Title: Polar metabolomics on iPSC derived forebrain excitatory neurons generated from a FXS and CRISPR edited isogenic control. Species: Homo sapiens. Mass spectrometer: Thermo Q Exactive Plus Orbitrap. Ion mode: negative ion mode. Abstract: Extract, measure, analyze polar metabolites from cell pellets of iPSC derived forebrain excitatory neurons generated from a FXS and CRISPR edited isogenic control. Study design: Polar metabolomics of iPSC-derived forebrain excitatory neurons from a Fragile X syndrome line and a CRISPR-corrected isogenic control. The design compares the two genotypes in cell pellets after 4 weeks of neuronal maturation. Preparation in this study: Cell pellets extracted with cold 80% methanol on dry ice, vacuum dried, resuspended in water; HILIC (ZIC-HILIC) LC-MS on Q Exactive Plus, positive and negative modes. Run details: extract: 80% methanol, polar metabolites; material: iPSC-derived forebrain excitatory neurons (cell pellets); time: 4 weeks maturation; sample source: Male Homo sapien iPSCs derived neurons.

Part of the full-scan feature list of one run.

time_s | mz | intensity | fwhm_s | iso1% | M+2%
741 | 192.919 | 7.0e4 | 71 | - | -
741 | 131.043 | 5.4e4 | 13 | - | -
741 | 231.014 | 5.1e4 | 12 | - | -
741 | 141.020 | 4.3e4 | 7 | - | -
741 | 121.059 | 3.8e4 | 15 | - | -
741 | 280.095 | 3.8e4 | 9 | - | -
741 | 170.071 | 3.4e4 | 10 | - | -
743 | 117.020 | 1.6e5 | 10 | - | -
743 | 119.035 | 4.8e4 | 10 | - | -
743 | 167.057 | 4.8e4 | 48 | - | -
743 | 95.060 | 4.5e4 | 54 | - | -
743 | 206.068 | 3.9e4 | 29 | - | -
743 | 194.056 | 3.6e4 | 7 | - | -
743 | 151.075 | 3.6e4 | 73 | - | -
743 | 214.109 | 3.4e4 | 7 | - | -
744 | 178.883 | 8.2e4 | 23 | - | -
744 | 136.961 | 6.5e4 | 295 | - | -
744 | 274.872 | 5.1e4 | 17 | - | -
744 | 312.891 | 3.4e4 | 58 | - | -
746 | 90.932 | 3.9e4 | 96 | - | -
747 | 96.976 | 5.4e4 | 62 | - | -
748 | 117.019 | 1.5e5 | 6 | - | -
748 | 224.916 | 4.4e4 | 51 | - | -
748 | 123.038 | 4.3e4 | 12 | - | -
748 | 188.082 | 3.7e4 | 9 | - | -
748 | 162.959 | 3.6e4 | 22 | - | -
748 | 197.894 | 3.6e4 | 15 | - | -
750 | 165.091 | 5.0e4 | 96 | - | -
750 | 94.971 | 3.4e4 | 23 | - | -
754 | 117.020 | 1.8e5 | 6 | - | -
754 | 123.066 | 4.4e4 | 30 | - | -
754 | 168.077 | 3.8e4 | 13 | - | -
754 | 93.044 | 3.6e4 | 7 | - | -
754 | 195.067 | 3.6e4 | 10 | - | -
754 | 250.085 | 3.5e4 | 4 | - | -
756 | 170.942 | 1.3e5 | 17 | - | -
756 | 155.045 | 4.8e4 | 35 | - | -
756 | 170.072 | 4.0e4 | 6 | - | -
756 | 158.126 | 3.9e4 | 19 | - | -
756 | 163.050 | 3.9e4 | 10 | - | -
759 | 178.073 | 5.1e4 | 12 | - | -
760 | 117.020 | 1.4e5 | 6 | - | -
760 | 265.057 | 7.3e4 | 26 | - | -
760 | 195.067 | 3.8e4 | 7 | - | -
761 | 94.037 | 4.4e4 | 23 | - | -
761 | 186.041 | 4.4e4 | 7 | - | -
761 | 136.039 | 4.0e4 | 7 | - | -
763 | 76.003 | 6.9e4 | 20 | - | -
763 | 257.116 | 5.7e4 | 38 | - | -
763 | 217.084 | 4.7e4 | 19 | - | -
763 | 418.040 | 4.3e4 | 10 | - | -
763 | 364.026 | 4.2e4 | 14 | - | -
763 | 188.046 | 4.0e4 | 7 | - | -
763 | 233.030 | 3.7e4 | 12 | - | -
764 | 216.051 | 1.8e5 | 16 | - | -
764 | 284.041 | 1.3e5 | 12 | 13 | -
764 | 440.022 | 1.3e5 | 12 | 13 | -
764 | 447.942 | 1.3e5 | 12 | 13 | 37
764 | 445.942 | 8.2e4 | 12 | - | -
764 | 444.943 | 7.8e4 | 12 | - | -
764 | 165.018 | 7.4e4 | 26 | - | -
764 | 446.943 | 5.5e4 | 13 | - | -
764 | 173.008 | 4.9e4 | 14 | - | -
765 | 663.115 | 6.0e4 | 9 | 28 | -
766 | 159.527 | 8.9e4 | 10 | - | -
766 | 462.004 | 8.4e4 | 14 | 13 | -
766 | 209.009 | 7.8e4 | 12 | - | -
766 | 441.944 | 7.4e4 | 12 | 14 | 59
766 | 72.992 | 3.4e4 | 23 | - | -
767 | 125.899 | 3.6e4 | 7 | - | -
769 | 221.068 | 4.4e4 | 9 | - | -
769 | 103.039 | 3.6e4 | 12 | - | -
770 | 195.067 | 5.2e4 | 28 | - | -
770 | 222.078 | 4.8e4 | 25 | - | -
772 | 117.020 | 1.6e5 | 10 | - | -
772 | 231.100 | 4.8e4 | 23 | - | -
772 | 72.008 | 4.1e4 | 46 | - | -
772 | 135.970 | 3.9e4 | 17 | - | -
772 | 121.059 | 3.9e4 | 9 | - | -
772 | 176.065 | 3.8e4 | 26 | - | -
773 | 153.066 | 1.1e5 | 38 | - | -
773 | 215.068 | 6.3e4 | 23 | - | -
773 | 231.088 | 5.1e4 | 23 | - | -
773 | 204.052 | 4.0e4 | 7 | - | -
775 | 117.074 | 3.9e4 | 6 | - | -
777 | 185.154 | 5.5e4 | 67 | - | -
777 | 197.894 | 4.4e4 | 16 | - | -
777 | 149.082 | 4.1e4 | 43 | - | -
777 | 238.109 | 4.0e4 | 7 | - | -
777 | 134.054 | 3.9e4 | 36 | - | -
777 | 106.048 | 3.6e4 | 33 | - | -
778 | 234.914 | 4.4e4 | 43 | - | -
779 | 178.883 | 1.1e5 | 16 | - | -
779 | 274.872 | 3.7e4 | 19 | - | -
779 | 171.030 | 3.7e4 | 7 | - | -
779 | 233.068 | 3.7e4 | 4 | - | -
782 | 92.013 | 4.0e4 | 13 | - | -
782 | 72.992 | 3.9e4 | 13 | - | -
782 | 151.075 | 3.8e4 | 26 | - | -
783 | 244.084 | 8.1e4 | 16 | - | -
783 | 269.116 | 5.9e4 | 52 | - | -
783 | 131.060 | 4.2e4 | 28 | - | -
783 | 242.068 | 4.2e4 | 17 | - | -
783 | 129.045 | 3.9e4 | 14 | - | -
783 | 238.085 | 3.8e4 | 33 | - | -
785 | 158.035 | 1.3e5 | 43 | - | -
786 | 136.039 | 4.5e4 | 22 | - | -
788 | 143.035 | 1.2e5 | 26 | - | -
788 | 135.019 | 1.1e5 | 59 | - | -
788 | 149.035 | 1.1e5 | 29 | - | -
788 | 149.054 | 8.7e4 | 10 | - | -
788 | 123.030 | 8.5e4 | 41 | - | -
788 | 219.088 | 8.1e4 | 28 | - | -
788 | 146.046 | 7.6e4 | 39 | - | -
788 | 172.070 | 7.2e4 | 39 | - | -
788 | 253.084 | 7.1e4 | 58 | - | -
788 | 187.073 | 6.5e4 | 16 | - | -
788 | 197.057 | 5.8e4 | 48 | - | -
788 | 115.050 | 5.7e4 | 49 | - | -
788 | 182.056 | 5.6e4 | 54 | - | -
788 | 163.050 | 5.0e4 | 42 | - | -
788 | 174.030 | 4.7e4 | 10 | - | -
788 | 127.014 | 4.5e4 | 19 | - | -
788 | 208.062 | 4.5e4 | 9 | - | -
788 | 170.072 | 4.4e4 | 26 | - | -
788 | 180.041 | 4.3e4 | 29 | - | -
788 | 124.014 | 4.0e4 | 6 | - | -
788 | 252.924 | 3.7e4 | 29 | - | -
789 | 117.020 | 2.2e5 | 16 | - | -
789 | 228.089 | 2.0e5 | 23 | 12 | -
789 | 178.061 | 1.5e5 | 41 | - | -
789 | 138.030 | 1.4e5 | 43 | - | -
789 | 137.046 | 1.2e5 | 16 | - | -
789 | 226.073 | 1.2e5 | 10 | - | -
789 | 177.041 | 1.2e5 | 28 | - | -
789 | 148.062 | 1.2e5 | 19 | - | -
789 | 241.084 | 1.1e5 | 25 | - | -
789 | 230.104 | 1.1e5 | 16 | 5 | -
789 | 126.055 | 1.0e5 | 56 | - | -
789 | 185.046 | 1.0e5 | 43 | - | -
789 | 170.046 | 1.0e5 | 41 | - | -
789 | 218.068 | 9.8e4 | 32 | - | -
789 | 232.084 | 8.9e4 | 17 | 4 | 6
789 | 190.061 | 8.6e4 | 45 | - | -
789 | 147.055 | 8.3e4 | 43 | - | -
789 | 97.003 | 7.7e4 | 26 | - | -
789 | 168.041 | 7.6e4 | 17 | - | -
789 | 224.094 | 7.5e4 | 28 | - | -
789 | 207.088 | 7.4e4 | 32 | - | -
789 | 189.041 | 7.0e4 | 56 | - | -
789 | 227.104 | 6.9e4 | 10 | - | -
789 | 181.051 | 6.9e4 | 43 | - | -
789 | 201.089 | 6.5e4 | 52 | - | -
789 | 227.068 | 6.5e4 | 9 | - | -
789 | 122.071 | 6.3e4 | 29 | - | -
789 | 194.056 | 5.9e4 | 29 | - | -
789 | 164.065 | 5.8e4 | 42 | - | -
789 | 187.098 | 5.7e4 | 26 | - | -
789 | 229.073 | 5.5e4 | 36 | - | -
789 | 119.043 | 5.4e4 | 58 | - | -
789 | 155.045 | 5.3e4 | 13 | - | -
789 | 160.070 | 5.3e4 | 14 | - | -
789 | 186.041 | 5.2e4 | 13 | - | -
789 | 215.068 | 5.0e4 | 14 | - | -
789 | 123.038 | 4.9e4 | 38 | - | -
789 | 72.008 | 4.7e4 | 17 | - | -
789 | 271.095 | 4.6e4 | 37 | - | -
789 | 167.045 | 4.5e4 | 19 | - | -
789 | 256.084 | 4.5e4 | 25 | - | -
789 | 254.105 | 4.3e4 | 56 | - | -
789 | 278.116 | 4.2e4 | 9 | - | -
789 | 227.093 | 4.2e4 | 10 | - | -
789 | 214.109 | 4.1e4 | 7 | - | -
789 | 296.127 | 3.8e4 | 19 | - | -
789 | 107.060 | 3.7e4 | 6 | - | -
789 | 201.041 | 3.6e4 | 10 | - | -
789 | 263.105 | 3.6e4 | 9 | 12 | -
789 | 273.111 | 3.5e4 | 23 | - | -
789 | 197.046 | 3.4e4 | 9 | - | -
789 | 173.065 | 3.4e4 | 7 | - | -
789 | 280.095 | 3.5e4 | 36 | - | -
790 | 315.046 | 4.4e4 | 23 | - | -
793 | 195.085 | 9.3e4 | 20 | - | -
793 | 251.105 | 6.6e4 | 53 | - | -
795 | 156.077 | 5.4e4 | 20 | - | -
795 | 94.037 | 3.4e4 | 7 | - | -
796 | 293.064 | 1.0e5 | 22 | - | -
796 | 154.946 | 5.1e4 | 29 | - | -
798 | 197.083 | 6.2e4 | 51 | - | -
798 | 206.068 | 4.9e4 | 17 | - | -
798 | 271.082 | 5.6e4 | 19 | - | -
799 | 201.078 | 2.7e5 | 43 | - | -
799 | 214.073 | 2.5e5 | 58 | - | -
799 | 117.020 | 2.0e5 | 17 | - | -
799 | 147.030 | 1.9e5 | 17 | - | -
799 | 200.057 | 1.8e5 | 16 | - | -
799 | 142.040 | 1.6e5 | 16 | - | -
799 | 155.035 | 1.4e5 | 43 | - | -
799 | 158.071 | 1.4e5 | 58 | - | -
799 | 172.051 | 1.3e5 | 43 | - | -
799 | 176.057 | 1.3e5 | 14 | - | -
799 | 243.100 | 1.2e5 | 13 | - | -
799 | 255.100 | 1.2e5 | 12 | - | -
799 | 217.073 | 1.2e5 | 38 | - | -
799 | 98.035 | 1.1e5 | 13 | - | -
799 | 118.003 | 1.1e5 | 13 | - | -
799 | 76.003 | 1.1e5 | 7 | - | -
799 | 146.046 | 1.1e5 | 12 | - | -
799 | 104.024 | 1.0e5 | 13 | - | -
799 | 162.030 | 1.0e5 | 59 | - | -
799 | 242.105 | 9.9e4 | 38 | - | -
799 | 79.029 | 9.7e4 | 14 | - | -
799 | 119.035 | 8.8e4 | 13 | - | -
799 | 84.019 | 8.4e4 | 14 | - | -
799 | 126.030 | 8.0e4 | 17 | - | -
799 | 144.019 | 7.9e4 | 16 | - | -
799 | 259.095 | 7.5e4 | 3 | - | -
799 | 178.073 | 7.3e4 | 13 | - | -
799 | 192.077 | 7.2e4 | 58 | - | -
799 | 258.100 | 6.9e4 | 6 | - | -
799 | 220.084 | 6.9e4 | 23 | - | -
799 | 164.057 | 6.7e4 | 13 | - | -
799 | 131.043 | 6.6e4 | 36 | - | -
799 | 106.048 | 6.4e4 | 16 | - | -
799 | 141.030 | 6.2e4 | 54 | - | -
799 | 136.014 | 6.2e4 | 7 | - | -
799 | 188.082 | 5.9e4 | 14 | - | -
799 | 108.032 | 5.8e4 | 56 | - | -
799 | 217.084 | 5.8e4 | 35 | - | -
799 | 95.060 | 5.6e4 | 28 | - | -
799 | 145.040 | 5.4e4 | 19 | - | -
799 | 106.036 | 5.4e4 | 9 | - | -
799 | 149.082 | 5.4e4 | 26 | - | -
799 | 216.052 | 5.2e4 | 16 | - | -
799 | 176.065 | 5.1e4 | 13 | - | -
799 | 215.105 | 5.0e4 | 9 | - | -
799 | 187.081 | 5.0e4 | 58 | - | -
799 | 92.032 | 4.8e4 | 49 | - | -
799 | 268.095 | 4.8e4 | 7 | - | -
799 | 281.116 | 4.8e4 | 22 | - | -
799 | 226.109 | 4.8e4 | 10 | - | -
799 | 123.038 | 4.7e4 | 28 | - | -
799 | 187.098 | 4.7e4 | 19 | - | -
799 | 180.041 | 4.7e4 | 22 | - | -
799 | 294.111 | 4.7e4 | 29 | - | -
799 | 170.072 | 4.6e4 | 16 | - | -
799 | 122.054 | 4.5e4 | 9 | - | -
799 | 201.041 | 4.5e4 | 7 | - | -
799 | 234.099 | 4.5e4 | 28 | - | -
799 | 124.014 | 4.4e4 | 7 | - | -
799 | 84.027 | 4.4e4 | 14 | - | -
799 | 188.046 | 4.4e4 | 10 | - | -
799 | 221.068 | 4.3e4 | 6 | - | -
799 | 279.100 | 4.2e4 | 10 | - | -
799 | 204.052 | 4.2e4 | 6 | - | -
799 | 226.084 | 4.1e4 | 9 | - | -
799 | 256.095 | 4.1e4 | 14 | - | -
799 | 257.079 | 4.1e4 | 14 | - | -
799 | 208.062 | 4.0e4 | 12 | - | -
799 | 121.059 | 4.0e4 | 13 | - | -
799 | 283.095 | 4.0e4 | 10 | - | -
799 | 270.111 | 3.9e4 | 16 | - | -
799 | 152.082 | 3.9e4 | 10 | - | -
799 | 252.089 | 3.8e4 | 19 | - | -
799 | 112.003 | 3.8e4 | 20 | - | -
799 | 72.008 | 3.7e4 | 12 | - | -
799 | 245.079 | 3.6e4 | 9 | - | -
799 | 233.104 | 3.6e4 | 6 | - | -
799 | 185.057 | 3.5e4 | 6 | - | -
799 | 127.014 | 3.5e4 | 6 | - | -
799 | 391.041 | 3.4e4 | 23 | - | -
799 | 206.057 | 3.4e4 | 6 | - | -
801 | 172.957 | 1.2e5 | 87 | - | -
801 | 186.067 | 7.2e4 | 51 | - | -
801 | 215.068 | 5.9e4 | 39 | - | -
801 | 165.091 | 5.1e4 | 135 | - | -
801 | 109.003 | 4.3e4 | 17 | - | -
801 | 121.003 | 4.0e4 | 16 | - | -
801 | 197.046 | 3.6e4 | 7 | - | -
802 | 186.041 | 4.1e4 | 12 | - | -
802 | 235.079 | 3.6e4 | 17 | - | -
803 | 195.067 | 4.1e4 | 13 | - | -
806 | 134.054 | 4.3e4 | 9 | - | -
806 | 123.066 | 4.1e4 | 19 | - | -
806 | 285.111 | 3.9e4 | 54 | - | -
808 | 151.075 | 3.7e4 | 25 | - | -
809 | 196.976 | 3.6e4 | 10 | - | -
811 | 117.020 | 8.3e4 | 4 | - | -
811 | 105.935 | 8.2e4 | 94 | - | -
811 | 213.186 | 3.6e4 | 13 | - | -
818 | 117.020 | 1.1e5 | 7 | - | -
818 | 134.071 | 1.0e5 | 6 | - | -
818 | 131.060 | 3.6e4 | 13 | - | -
818 | 139.014 | 3.4e4 | 9 | - | -
819 | 188.082 | 3.7e4 | 22 | - | -
819 | 165.018 | 3.7e4 | 16 | - | -
821 | 123.901 | 9.9e4 | 113 | - | -
821 | 163.050 | 3.6e4 | 7 | - | -
822 | 107.933 | 3.7e4 | 19 | - | -
825 | 108.032 | 4.6e4 | 19 | - | -
825 | 119.043 | 4.1e4 | 17 | - | -
827 | 117.020 | 1.8e5 | 16 | - | -
827 | 246.100 | 7.3e4 | 3 | - | -
827 | 220.084 | 6.9e4 | 6 | - | -
827 | 186.067 | 6.4e4 | 23 | - | -
827 | 146.046 | 6.2e4 | 25 | - | -
827 | 141.066 | 6.2e4 | 64 | - | -
827 | 137.054 | 5.9e4 | 25 | - | -
827 | 121.059 | 4.3e4 | 6 | - | -
827 | 214.109 | 3.7e4 | 7 | - | -
827 | 260.115 | 3.4e4 | 4 | - | -
827 | 171.030 | 3.4e4 | 6 | - | -
828 | 112.936 | 1.1e5 | 15 | - | -
828 | 115.014 | 6.3e4 | 17 | - | -
828 | 141.030 | 5.9e4 | 16 | - | -
828 | 218.104 | 5.4e4 | 26 | - | -
828 | 181.051 | 4.9e4 | 16 | - | -
828 | 206.068 | 4.5e4 | 20 | - | -
828 | 160.070 | 4.2e4 | 19 | - | -
828 | 149.082 | 3.9e4 | 15 | - | -
828 | 195.067 | 3.8e4 | 17 | - | -
828 | 187.098 | 3.7e4 | 13 | - | -
828 | 122.054 | 3.5e4 | 16 | - | -
830 | 221.068 | 4.2e4 | 9 | - | -
830 | 164.057 | 4.2e4 | 15 | - | -
830 | 114.935 | 4.1e4 | 51 | - | -
830 | 141.020 | 4.1e4 | 10 | - | -
830 | 93.045 | 4.0e4 | 17 | - | -
830 | 283.095 | 3.9e4 | 6 | - | -
830 | 131.043 | 3.8e4 | 13 | - | -
830 | 94.037 | 3.6e4 | 33 | - | -
831 | 158.054 | 5.0e4 | 28 | - | -
831 | 278.891 | 4.0e4 | 52 | - | -
831 | 135.038 | 3.9e4 | 22 | - | -
832 | 156.041 | 5.2e4 | 7 | - | -
832 | 199.133 | 3.8e4 | 19 | - | -
834 | 238.910 | 6.1e4 | 116 | - | -
834 | 216.916 | 3.6e4 | 15 | - | -
837 | 260.893 | 7.1e4 | 57 | - | -
837 | 232.893 | 4.1e4 | 6 | - | -
838 | 94.971 | 3.5e4 | 9 | - | -
840 | 220.899 | 6.3e4 | 12 | - | -
840 | 151.075 | 4.1e4 | 25 | - | -
841 | 254.876 | 5.3e4 | 46 | - | -
841 | 196.928 | 3.7e4 | 17 | - | -
841 | 238.898 | 3.7e4 | 64 | - | -
841 | 294.868 | 3.6e4 | 65 | - | -
844 | 117.020 | 2.1e5 | 9 | - | -
844 | 123.030 | 8.7e4 | 7 | - | -
844 | 232.084 | 8.1e4 | 9 | 4 | -
844 | 119.035 | 8.1e4 | 9 | - | -
844 | 164.057 | 6.1e4 | 28 | - | -
844 | 84.019 | 6.0e4 | 25 | - | -
844 | 186.041 | 5.6e4 | 10 | - | -
844 | 109.003 | 5.2e4 | 7 | - | -
844 | 176.065 | 5.1e4 | 10 | - | -
844 | 149.082 | 5.0e4 | 9 | - | -
844 | 188.082 | 4.9e4 | 9 | - | -
844 | 221.068 | 4.8e4 | 3 | - | -
844 | 222.078 | 4.7e4 | 9 | - | -
844 | 122.054 | 4.6e4 | 15 | - | -
844 | 119.043 | 4.4e4 | 9 | - | -
844 | 84.027 | 4.3e4 | 15 | - | -
844 | 224.057 | 4.1e4 | 7 | - | -
844 | 127.014 | 4.1e4 | 17 | - | -
844 | 123.066 | 3.8e4 | 9 | - | -
844 | 234.100 | 3.7e4 | 10 | - | -
844 | 189.089 | 3.7e4 | 7 | - | -
844 | 72.992 | 3.7e4 | 15 | - | -
844 | 117.055 | 3.7e4 | 32 | - | -
844 | 167.045 | 3.7e4 | 6 | - | -
844 | 155.107 | 3.5e4 | 13 | - | -
844 | 198.936 | 3.5e4 | 22 | - | -
844 | 240.100 | 3.5e4 | 4 | - | -
844 | 106.048 | 3.4e4 | 10 | - | -
846 | 74.992 | 1.1e5 | 133 | - | -
846 | 96.976 | 5.9e4 | 163 | - | -
846 | 132.030 | 4.8e4 | 6 | - | -
846 | 136.039 | 3.8e4 | 19 | - | -
846 | 200.173 | 3.4e4 | 17 | - | -
847 | 217.084 | 3.6e4 | 13 | - | -
848 | 267.100 | 6.2e4 | 10 | - | -
848 | 264.101 | 4.1e4 | 10 | - | -
848 | 266.116 | 3.9e4 | 4 | - | -
848 | 238.085 | 3.6e4 | 7 | - | -
850 | 94.971 | 3.4e4 | 7 | - | -
853 | 264.909 | 3.6e4 | 4 | - | -
854 | 117.020 | 2.5e5 | 6 | - | -
854 | 94.003 | 2.2e5 | 9 | - | -
854 | 134.071 | 1.4e5 | 7 | - | -
854 | 132.019 | 1.4e5 | 7 | - | -
854 | 135.019 | 1.4e5 | 6 | - | -
854 | 176.057 | 1.2e5 | 16 | - | -
854 | 226.073 | 1.1e5 | 6 | - | -
854 | 230.105 | 1.1e5 | 6 | - | -
854 | 146.046 | 9.1e4 | 6 | - | -
854 | 242.105 | 8.9e4 | 6 | - | -
854 | 223.073 | 8.2e4 | 4 | - | -
854 | 180.077 | 8.1e4 | 7 | - | -
854 | 97.003 | 7.8e4 | 7 | - | -
